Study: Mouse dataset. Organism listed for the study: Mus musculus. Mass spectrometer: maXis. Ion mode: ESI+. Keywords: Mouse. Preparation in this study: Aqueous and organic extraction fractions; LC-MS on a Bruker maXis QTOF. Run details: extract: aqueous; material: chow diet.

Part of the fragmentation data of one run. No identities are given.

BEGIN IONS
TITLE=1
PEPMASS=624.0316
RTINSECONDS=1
622.029 100
540.004 15
477.988 4
558.016 4
393.970 3
624.029 3
475.992 3
331.953 2
455.987 2
END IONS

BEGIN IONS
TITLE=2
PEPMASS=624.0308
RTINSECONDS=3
622.028 100
540.004 11
477.989 5
558.015 4
624.029 3
475.992 2
455.987 2
END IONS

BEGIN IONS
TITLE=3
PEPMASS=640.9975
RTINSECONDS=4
602.023 100
517.996 41
590.669 35
136.057 33
463.372 33
456.007 32
637.965 32
540.001 30
416.807 29
598.024 28
597.956 25
562.015 25
640.990 25
563.024 25
622.044 25
291.964 24
395.792 24
506.258 22
245.925 21
498.736 21
519.984 21
264.907 20
355.967 20
427.825 20
455.975 20
499.986 20
502.035 20
549.104 20
END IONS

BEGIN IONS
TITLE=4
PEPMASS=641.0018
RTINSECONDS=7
602.018 100
517.997 48
562.018 38
455.982 37
541.996 35
603.034 31
371.974 29
220.965 28
336.950 27
223.002 25
478.901 24
337.988 24
622.055 24
377.877 23
147.119 22
639.409 22
415.974 22
420.807 22
502.441 22
582.020 22
427.043 21
131.002 21
372.922 21
532.949 21
287.945 20
421.288 20
539.974 20
619.975 20
END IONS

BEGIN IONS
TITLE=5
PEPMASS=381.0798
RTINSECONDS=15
381.077 100
203.054 60
379.118 28
143.029 10
211.015 9
204.046 9
215.065 9
198.971 8
236.992 8
246.855 8
118.101 8
114.062 7
349.374 7
140.025 7
184.031 7
178.025 7
222.085 7
196.043 7
219.054 7
116.066 6
248.986 6
185.028 6
201.003 6
102.085 6
124.038 6
144.079 6
118.083 6
217.007 6
END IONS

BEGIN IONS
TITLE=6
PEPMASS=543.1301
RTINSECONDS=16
543.128 100
381.077 37
365.101 30
306.080 8
245.046 7
201.933 6
198.867 6
382.083 6
367.113 5
383.083 5
541.153 5
228.050 5
232.032 5
200.046 5
259.015 5
298.079 5
240.018 4
300.990 4
173.027 4
455.093 4
369.119 4
246.059 4
212.022 4
318.992 4
158.914 4
227.038 4
238.946 4
241.049 4
END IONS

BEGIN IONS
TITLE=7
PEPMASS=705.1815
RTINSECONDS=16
365.104 100
705.183 26
366.107 16
543.129 9
203.054 5
185.040 4
544.130 4
245.048 4
367.115 3
381.079 3
545.134 2
END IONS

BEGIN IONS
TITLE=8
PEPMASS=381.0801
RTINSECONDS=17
381.078 100
203.051 67
379.121 19
118.087 18
144.046 14
140.063 14
248.111 9
244.046 8
212.844 8
221.084 8
217.075 7
362.159 7
171.029 7
258.065 7
282.135 7
184.974 7
167.003 7
141.106 7
188.040 7
289.111 7
122.073 7
257.139 7
206.942 6
135.035 6
231.039 6
280.090 6
246.059 6
204.060 6
END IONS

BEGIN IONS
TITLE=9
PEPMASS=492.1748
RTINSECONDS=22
150.058 100
133.031 51
104.052 24
151.060 7
102.054 5
152.054 4
134.035 3
135.026 3
136.062 2
END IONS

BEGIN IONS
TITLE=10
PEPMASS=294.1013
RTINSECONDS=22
230.138 100
258.133 35
276.144 34
212.128 33
161.068 17
231.142 10
210.113 8
98.095 7
144.101 7
143.056 7
128.105 6
170.117 6
277.146 6
138.054 6
164.107 6
259.136 6
168.102 5
116.106 5
248.149 5
112.039 5
132.102 4
127.038 4
194.115 4
156.065 4
145.049 4
158.119 4
114.057 3
97.029 3
END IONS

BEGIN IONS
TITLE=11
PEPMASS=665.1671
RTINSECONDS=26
665.167 100
622.026 12
381.080 6
365.109 6
399.122 5
323.039 4
245.051 4
321.099 4
182.082 3
324.110 3
325.111 3
336.082 3
663.214 3
326.129 3
347.081 3
366.111 3
265.061 2
453.134 2
353.183 2
322.060 2
426.978 2
307.045 2
623.028 2
328.139 2
609.611 2
515.132 2
132.099 2
191.041 2
END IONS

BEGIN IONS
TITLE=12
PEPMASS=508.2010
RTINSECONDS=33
166.086 100
120.080 89
167.088 11
121.083 9
149.060 6
493.281 4
131.048 3
127.036 3
166.054 2
265.086 2
103.054 2
150.059 2
245.054 2
END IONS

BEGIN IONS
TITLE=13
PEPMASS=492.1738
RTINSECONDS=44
150.058 100
133.031 47
104.052 20
151.061 8
152.055 8
148.061 8
102.054 7
134.037 3
130.049 3
244.072 3
147.111 3
106.049 2
127.041 2
490.187 2
105.056 2
135.028 2
180.069 2
END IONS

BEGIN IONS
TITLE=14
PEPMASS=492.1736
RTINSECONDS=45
150.058 100
133.031 47
104.052 28
148.060 14
151.061 9
152.054 8
134.035 6
102.054 5
135.028 4
147.114 4
130.050 4
263.054 3
244.063 3
130.088 2
243.168 2
145.047 2
END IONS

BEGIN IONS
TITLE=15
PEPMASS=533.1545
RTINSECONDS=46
281.070 100
191.037 96
200.044 92
272.065 74
279.041 51
245.048 50
264.078 45
261.029 40
362.099 33
263.060 32
127.038 32
183.050 31
182.033 30
209.044 24
150.056 22
203.036 20
321.050 20
189.123 20
140.023 18
145.049 17
353.088 17
333.110 17
230.099 17
273.068 16
381.068 16
425.114 16
224.110 16
291.040 15
END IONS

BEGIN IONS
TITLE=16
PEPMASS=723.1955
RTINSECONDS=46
381.080 100
365.106 32
382.082 16
383.080 9
622.029 5
362.093 4
366.109 4
245.047 3
407.105 2
264.080 2
263.067 2
185.047 2
367.117 2
END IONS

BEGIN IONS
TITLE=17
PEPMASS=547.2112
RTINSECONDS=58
188.070 100
205.096 30
146.060 18
189.073 15
206.098 5
159.092 4
132.080 3
144.080 3
190.076 2
147.063 2
END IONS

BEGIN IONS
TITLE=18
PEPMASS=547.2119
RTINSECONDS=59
188.070 100
205.097 26
146.059 16
189.073 12
159.091 4
206.100 4
144.079 3
118.065 3
END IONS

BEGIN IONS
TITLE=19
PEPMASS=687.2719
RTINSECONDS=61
188.070 100
205.095 65
146.059 22
189.073 20
527.158 12
163.068 11
206.098 9
329.120 8
164.035 8
159.087 7
274.109 6
365.108 6
261.047 5
150.066 5
144.078 5
366.095 5
137.061 4
145.051 4
522.296 4
399.161 4
178.086 4
622.037 4
423.164 4
347.131 4
677.845 4
523.522 4
662.087 4
413.134 4
END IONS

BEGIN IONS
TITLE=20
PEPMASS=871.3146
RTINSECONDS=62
205.097 100
188.070 58
206.097 16
146.059 15
189.072 14
367.138 12
145.051 11
163.061 10
344.097 10
144.080 9
325.114 8
159.095 8
580.134 7
636.223 7
665.176 7
354.161 7
527.161 7
205.056 7
317.232 6
499.737 6
600.266 6
424.166 6
869.391 6
250.071 6
454.139 6
481.108 6
540.007 6
723.384 6
END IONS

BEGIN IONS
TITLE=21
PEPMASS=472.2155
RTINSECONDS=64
251.091 100
252.096 15
188.069 13
327.117 7
147.040 6
345.129 6
190.050 5
472.215 4
208.068 4
360.128 4
181.056 4
187.108 4
175.038 4
310.164 4
156.077 4
211.098 4
205.070 4
328.131 4
155.079 3
470.253 3
162.054 3
209.097 3
253.095 3
346.130 3
233.057 3
248.093 3
269.136 3
162.023 3
END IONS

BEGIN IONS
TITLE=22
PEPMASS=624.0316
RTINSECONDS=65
622.029 100
540.005 12
477.989 5
558.015 4
393.971 4
624.031 3
475.993 3
455.986 3
541.008 2
415.972 2
END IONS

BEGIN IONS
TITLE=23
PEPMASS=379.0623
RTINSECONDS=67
140.046 100
233.025 60
137.059 48
199.061 43
147.044 40
155.069 36
205.050 36
146.061 32
120.079 27
151.036 27
254.104 27
181.051 24
188.067 24
112.987 23
182.998 23
236.087 22
309.100 20
141.047 20
152.066 19
166.050 19
377.102 19
155.044 19
112.040 19
179.076 19
153.054 18
156.076 17
130.998 17
187.081 16
END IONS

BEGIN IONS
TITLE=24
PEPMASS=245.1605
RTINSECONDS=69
114.065 100
153.048 28
152.080 24
132.070 23
147.043 23
151.073 21
174.977 20
98.978 19
228.127 19
134.058 19
199.087 19
153.016 18
97.027 18
182.128 18
155.082 18
158.060 17
172.072 17
144.079 17
132.107 16
175.080 16
110.973 16
148.050 15
195.067 15
237.049 15
218.088 14
97.990 14
197.089 14
124.100 13
END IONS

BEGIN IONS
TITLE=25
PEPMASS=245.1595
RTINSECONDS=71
114.065 100
114.087 20
152.073 20
136.076 19
139.038 19
137.064 18
158.069 17
138.063 17
179.113 17
214.105 17
170.055 17
198.091 16
129.100 16
151.073 16
211.082 16
181.050 15
130.998 14
132.100 14
204.111 14
167.111 13
211.034 13
155.126 13
110.080 13
112.074 12
183.039 12
194.031 12
160.007 12
201.100 12
END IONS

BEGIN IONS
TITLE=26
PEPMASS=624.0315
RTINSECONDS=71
622.028 100
540.005 12
558.016 4
477.988 3
624.032 3
475.993 3
393.972 3
455.988 2
END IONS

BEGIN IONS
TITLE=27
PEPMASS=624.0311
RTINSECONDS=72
622.028 100
540.004 13
477.990 5
558.017 4
393.969 3
475.991 3
541.006 3
624.031 3
413.976 3
455.984 2
415.971 2
END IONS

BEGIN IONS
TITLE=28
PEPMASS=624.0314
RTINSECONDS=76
622.028 100
540.004 13
477.988 5
558.015 3
475.992 3
455.987 3
413.976 3
624.031 2
393.971 2
541.011 2
END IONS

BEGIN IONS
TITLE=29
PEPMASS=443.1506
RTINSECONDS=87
443.151 100
151.034 23
441.100 22
110.072 21
181.083 20
316.074 20
162.052 20
425.141 20
119.047 19
225.163 19
385.139 16
276.038 16
147.044 15
182.091 15
256.957 15
268.164 15
164.089 15
262.090 15
347.164 15
377.224 15
138.024 15
184.077 14
162.114 14
231.047 14
245.114 14
263.054 14
351.733 14
352.090 14
END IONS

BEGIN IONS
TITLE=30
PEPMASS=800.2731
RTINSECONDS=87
295.128 100
166.085 63
120.079 26
296.132 14
278.099 11
167.088 9
176.071 8
121.082 7
279.102 6
149.058 4
232.097 3
131.054 3
622.036 3
509.300 3
186.092 3
363.162 3
800.271 3
277.120 2
704.343 2
297.131 2
374.084 2
389.039 2
154.052 2
317.127 2
END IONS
